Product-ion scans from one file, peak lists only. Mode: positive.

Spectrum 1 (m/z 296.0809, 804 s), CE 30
56.9650[3]
193.0539[9]
195.0335[11]
204.9338[2]
210.0440[3]
210.9930[14]
211.0645[100]
213.0437[67]
218.9055[2]
227.0591[2]
229.0750[40]
231.0544[16]
232.9284[4]
237.0441[4]
247.0856[4]
253.9986[6]
255.0544[35]
273.0649[82]
291.0755[16]

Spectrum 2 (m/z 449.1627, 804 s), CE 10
273.0748[1]
273.1303[1]
330.0281[4]
349.0234[1]
372.0388[1]
390.0502[7]
408.0233[3]
408.0586[2]
432.0711[2]
449.1631[100]

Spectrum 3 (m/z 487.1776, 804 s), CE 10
93.9790[2]
155.1406[3]
189.2116[3]
196.7745[2]
277.0533[2]
307.0659[2]
312.1102[2]
403.9050[2]
431.9274[2]
487.1775[100]

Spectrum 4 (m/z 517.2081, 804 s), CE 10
52.9751[3]
123.8819[2]
150.8746[3]
196.9291[3]
237.9913[3]
263.0923[4]
323.1654[4]
334.2234[3]
341.1353[3]
341.1753[38]
369.0237[3]
437.1496[7]
454.5330[2]
455.8816[3]
517.2086[100]

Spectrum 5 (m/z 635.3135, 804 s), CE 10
133.0860[2]
224.0190[2]
459.2808[100]
467.6707[2]

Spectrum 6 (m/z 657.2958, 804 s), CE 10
60.0831[7]
80.0605[4]
116.9402[6]
130.0217[5]
174.0071[4]
290.2621[6]
302.8179[7]
317.3463[7]
340.2463[6]
379.7468[6]
400.7070[6]
434.4531[6]
436.7473[3]
454.7495[6]
476.3443[6]
511.8619[5]
533.9738[6]
657.2953[100]

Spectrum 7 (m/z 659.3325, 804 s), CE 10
178.2294[1]
659.3324[100]

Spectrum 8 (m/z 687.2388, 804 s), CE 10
50.0703[2]
56.0005[3]
72.9762[2]
101.0057[2]
116.9913[2]
142.9339[2]
156.8551[2]
171.2197[3]
197.8079[3]
198.1146[3]
221.8157[3]
303.1457[3]
316.3459[3]
358.2080[2]
419.0059[3]
511.2068[54]
618.6092[3]
687.2397[100]

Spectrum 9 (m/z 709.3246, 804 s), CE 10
86.9423[3]
123.1280[3]
137.8983[3]
142.0737[3]
246.1190[3]
315.0851[3]
341.3336[3]
352.9622[3]
396.8681[3]
403.3295[3]
403.3578[3]
453.2674[3]
473.2594[100]
488.8908[3]
495.2041[3]
503.0367[3]
505.2487[3]
526.4675[3]
542.2294[3]
573.4262[3]
616.0408[4]
631.8245[2]

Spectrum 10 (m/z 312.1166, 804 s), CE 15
61.0396[2]
63.0210[1]
73.9567[1]
114.0661[1]
116.9390[1]
147.9819[1]
149.0190[1]
161.0965[1]
187.0752[2]
190.0836[3]
236.0342[1]
243.0537[2]
248.1280[10]
256.0009[1]
271.0276[2]
271.0606[2]
289.0720[1]
293.2893[1]
294.1331[1]
312.1171[100]

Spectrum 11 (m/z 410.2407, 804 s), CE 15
71.9176[5]
85.9984[4]
91.0986[3]
114.0659[7]
178.2276[9]
181.1223[19]
199.0643[21]
209.1201[5]
217.0746[7]
225.0440[15]
234.0760[8]
234.1123[15]
235.0962[6]
235.1347[11]
243.0542[73]
253.0396[5]
261.0655[23]
265.2779[4]
269.1614[25]
279.1455[24]
323.1536[33]
327.0076[6]
330.0683[6]
345.9774[10]
363.9882[8]
367.1430[27]
368.9923[5]
369.0290[6]
387.0396[5]
392.2285[14]
400.7779[5]
410.2414[100]

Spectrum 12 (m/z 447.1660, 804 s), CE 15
71.0856[4]
90.1176[3]
115.8655[3]
139.8260[3]
265.1459[3]
271.0940[9]
271.1440[7]
292.2395[4]
317.7809[3]
327.1105[5]
335.9055[3]
367.1121[3]
387.0956[6]
387.1329[100]
405.1429[41]
406.1033[34]
429.2166[5]
447.1662[42]

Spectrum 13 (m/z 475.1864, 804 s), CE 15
66.0747[4]
75.1018[3]
113.0787[3]
247.0723[4]
257.0706[6]
264.0968[4]
275.0808[7]
290.9527[3]
293.0531[4]
299.0911[6]
331.8680[3]
339.1734[3]
392.0314[3]
402.9376[4]
403.8295[4]
415.1639[6]
430.3092[3]
431.9822[4]
442.4874[4]
475.1867[100]

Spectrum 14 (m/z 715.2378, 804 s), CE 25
56.0327[8]
148.9996[5]
188.0900[9]
194.8785[4]
239.7357[7]
252.1684[7]
475.5294[7]
515.3878[8]
517.2248[10]
521.7673[7]
628.8693[7]
715.2381[100]

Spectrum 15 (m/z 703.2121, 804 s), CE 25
83.0453[3]
97.0095[3]
141.0820[4]
245.7253[3]
277.0840[3]
312.2747[3]
419.1574[3]
444.3517[3]
463.1873[3]
521.9660[3]
527.1785[100]
527.2249[4]
604.3536[3]
684.7288[3]

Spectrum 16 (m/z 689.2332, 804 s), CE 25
54.0119[3]
54.9848[3]
96.8833[3]
143.9387[5]
286.8351[5]
293.0682[7]
336.1111[4]
347.8716[5]
469.1750[11]
496.7235[4]
502.7815[6]
513.1997[100]
569.5572[5]
652.8573[7]
656.8605[4]
657.5662[5]
668.9401[6]
670.1917[6]
683.6660[6]

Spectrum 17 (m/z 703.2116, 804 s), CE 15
52.9608[5]
68.0828[3]
68.8933[4]
73.0802[3]
174.9605[6]
220.2223[6]
227.7710[5]
233.7297[4]
241.7365[3]
306.2662[6]
342.9338[5]
458.8645[5]
527.1780[100]
611.2424[6]

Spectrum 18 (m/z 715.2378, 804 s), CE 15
68.9885[5]
77.0833[5]
135.1453[6]
146.8455[4]
149.8520[5]
152.9601[3]
161.0610[5]
173.9853[4]
187.0366[4]
238.2194[3]
241.8256[5]
243.2969[5]
259.9130[3]
294.2127[5]
294.7186[4]
438.1776[5]
557.0091[5]
574.9083[5]
639.3006[6]
641.9770[5]
661.5637[5]
715.2371[100]

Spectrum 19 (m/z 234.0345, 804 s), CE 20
97.0079[5]
105.0339[5]
178.2180[2]
183.0235[5]
193.0171[3]
193.0535[2]
201.0338[6]
210.9504[6]
211.0184[100]
211.0644[15]
216.0335[3]
216.1020[3]
216.1125[2]
225.0339[3]
228.9003[3]
229.0290[69]
229.0752[5]
234.0345[5]

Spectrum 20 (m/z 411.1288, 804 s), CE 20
73.8928[2]
112.0480[2]
137.0598[32]
140.9746[2]
155.0728[2]
168.1356[2]
178.2288[3]
181.9737[2]
189.0917[2]
199.0641[5]
207.0851[2]
217.0746[2]
217.0860[12]
233.0089[2]
235.0598[5]
235.0964[100]
235.1328[6]
243.0541[11]
261.0645[3]
313.0919[3]
359.1708[2]
365.1486[4]
370.0649[2]
411.1305[11]

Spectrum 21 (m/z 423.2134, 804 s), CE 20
105.9161[3]
107.8527[2]
151.0487[3]
218.7604[2]
235.1604[3]
236.1564[3]
247.0585[3]
247.0957[10]
247.1303[12]
247.1809[100]
255.0545[3]
265.0382[10]
277.9551[2]
362.4061[3]
370.2962[3]
384.3803[3]
423.2134[13]

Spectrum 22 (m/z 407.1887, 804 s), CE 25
231.0629[2]
231.0997[1]
232.0961[1]
349.1831[5]
407.1886[100]

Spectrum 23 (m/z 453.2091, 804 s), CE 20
91.9887[1]
105.1204[1]
165.1313[1]
175.8617[1]
183.8386[1]
186.0773[1]
198.0793[1]
222.2129[1]
277.1057[2]
277.1409[2]
335.7838[1]
376.9443[1]
379.0310[1]
430.9738[2]
453.2103[100]

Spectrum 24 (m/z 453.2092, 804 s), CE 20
64.0844[2]
77.9337[4]
107.0698[2]
162.9482[4]
163.8134[5]
236.1357[4]
243.0540[5]
259.9930[4]
261.0653[4]
261.1253[4]
277.0523[2]
277.0703[5]
277.1076[7]
277.1411[17]
277.1782[5]
285.1020[6]
441.7679[3]
453.2085[100]

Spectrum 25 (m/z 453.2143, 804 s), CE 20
60.8928[2]
60.9392[2]
176.9355[1]
244.9419[2]
277.0711[3]
277.1054[8]
277.1414[11]
277.1781[3]
285.1004[2]
342.9760[2]
453.2091[100]

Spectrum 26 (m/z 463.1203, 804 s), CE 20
79.9333[3]
81.0252[3]
84.0736[3]
133.0863[4]
142.1770[3]
146.8696[3]
208.1777[3]
213.2582[3]
234.0272[3]
239.1492[4]
277.0954[7]
287.0896[100]
287.1252[19]
291.8772[3]
305.1032[3]
320.1357[7]
334.4110[4]
381.7840[3]
403.0926[3]
405.2481[3]
414.6595[3]
422.0647[9]
423.0636[4]
435.7861[3]
439.8447[5]
463.1218[40]

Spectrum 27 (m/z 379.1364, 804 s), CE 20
167.1061[1]
175.1114[8]
203.0682[2]
379.1364[100]

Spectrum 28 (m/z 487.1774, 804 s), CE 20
86.9952[3]
94.9880[1]
100.0673[3]
180.0777[3]
200.9149[2]
257.0694[3]
275.0443[2]
277.7566[2]
309.0626[3]
311.0791[4]
311.1173[3]
329.0894[3]
385.2850[3]
463.9258[3]
487.1775[100]

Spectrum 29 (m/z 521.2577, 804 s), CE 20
78.9072[2]
91.1240[1]
129.0882[2]
187.2188[1]
193.2418[3]
217.1509[2]
227.1645[2]
299.0616[4]
301.0576[3]
345.1344[4]
345.8255[2]
501.7323[3]
509.0910[3]
509.3491[2]
521.2568[100]

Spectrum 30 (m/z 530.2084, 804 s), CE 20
53.0843[3]
99.0441[3]
122.0272[38]
139.0601[3]
195.0657[3]
220.1079[2]
221.1163[3]
230.0480[6]
243.1010[3]
247.1329[10]
271.0950[3]
289.1071[9]
289.1428[3]
299.1282[2]
303.1229[6]
305.1016[4]
307.1182[7]
317.1383[4]
321.1308[3]
325.7164[2]
327.1592[7]
345.1703[19]
355.1534[18]
368.2290[10]
373.1646[64]
391.1752[100]
392.2296[5]
410.2400[14]
446.2407[4]
476.2502[7]
489.0349[6]
494.1848[7]
494.2610[20]
512.1951[24]
525.6445[3]
530.2050[6]

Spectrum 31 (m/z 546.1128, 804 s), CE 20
67.0931[3]
74.1002[3]
98.9591[4]
159.8691[3]
178.2256[7]
204.0382[3]
239.8560[3]
319.9332[4]
339.3239[3]
358.8467[3]
370.0834[47]
397.7596[3]
453.1823[2]
526.4290[3]
546.1155[100]

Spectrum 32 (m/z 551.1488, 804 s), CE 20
69.9918[3]
124.8565[5]
178.0318[20]
178.2276[17]
235.9232[5]
321.0682[17]
328.0837[4]
339.0786[49]
357.0710[7]
365.0570[43]
375.1369[62]
383.0682[100]
387.0421[6]
401.0794[6]
405.0163[13]
409.6992[5]
496.5732[6]
499.2564[5]
507.1562[7]
551.1516[31]

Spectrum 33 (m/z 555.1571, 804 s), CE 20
58.0657[2]
69.9270[4]
113.1495[4]
147.8925[3]
176.9805[3]
178.2105[4]
209.1287[7]
232.0882[4]
254.2945[4]
311.1046[4]
327.9006[4]
330.1473[5]
335.3476[5]
354.1813[100]
455.7450[5]
467.2952[2]

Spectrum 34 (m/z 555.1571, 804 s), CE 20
124.9747[2]
174.9598[2]
178.2254[5]
209.1283[7]
254.8201[2]
330.1485[4]
354.1812[100]
379.1428[3]
434.1376[2]

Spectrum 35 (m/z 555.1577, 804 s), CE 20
58.0003[2]
65.0899[4]
81.8743[3]
95.0291[3]
118.1532[5]
148.9573[4]
165.0929[4]
209.1289[10]
246.8063[3]
354.1815[100]
357.9781[4]
401.9621[4]
417.6656[4]

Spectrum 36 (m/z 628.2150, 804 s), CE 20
57.0253[2]
86.0964[9]
88.1060[2]
110.9779[2]
143.1628[2]
178.2286[4]
211.8871[2]
263.8483[2]
268.1369[3]
295.3228[3]
298.0525[100]
303.1737[30]
313.1580[3]
313.9212[2]
331.1684[25]
455.0619[2]
464.0495[3]
531.2996[2]
551.4529[3]
553.1812[7]
563.6071[3]
572.5407[3]
579.3924[3]
588.7811[3]
628.2133[19]

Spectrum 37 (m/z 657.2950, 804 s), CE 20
178.2172[4]
178.2273[3]
204.0867[5]
274.0920[5]
292.1031[2]
366.1395[2]
481.2625[100]
657.2945[38]

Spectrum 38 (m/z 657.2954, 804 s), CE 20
95.1033[2]
204.0870[3]
240.2868[2]
274.0928[6]
293.9417[2]
299.1785[2]
318.8791[2]
366.1429[3]
377.8358[3]
481.2631[100]
500.4985[3]
558.9501[2]
657.2950[36]

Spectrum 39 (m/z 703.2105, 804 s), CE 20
71.0325[3]
167.8996[3]
168.8457[3]
178.2264[10]
181.9913[2]
183.1635[3]
195.0698[3]
310.0520[3]
335.9044[3]
365.4280[3]
462.5560[2]
514.4968[3]
527.1784[100]
550.3588[3]
615.9131[3]

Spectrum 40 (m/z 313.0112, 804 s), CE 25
91.0546[5]
121.0288[9]
146.9841[20]
149.0237[3]
164.9947[9]
168.9936[3]
179.9958[3]
180.9930[14]
181.9910[3]
187.0040[4]
192.9892[4]
197.9728[3]
199.0040[9]
208.9886[8]
210.9693[4]
211.9989[17]
212.9834[4]
224.9843[2]
226.0153[37]
226.9992[100]
228.0025[2]
230.0099[6]
241.0145[3]
244.0257[4]
245.0099[32]
252.0182[2]
252.9784[35]
253.9748[4]
255.9900[4]
256.0114[5]
269.0211[16]
270.9892[37]
271.9912[3]
272.0571[3]
308.9005[2]

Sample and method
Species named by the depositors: Homo sapiens
Data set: Recurrent unidentified spectra of human urine (consensus spectra)
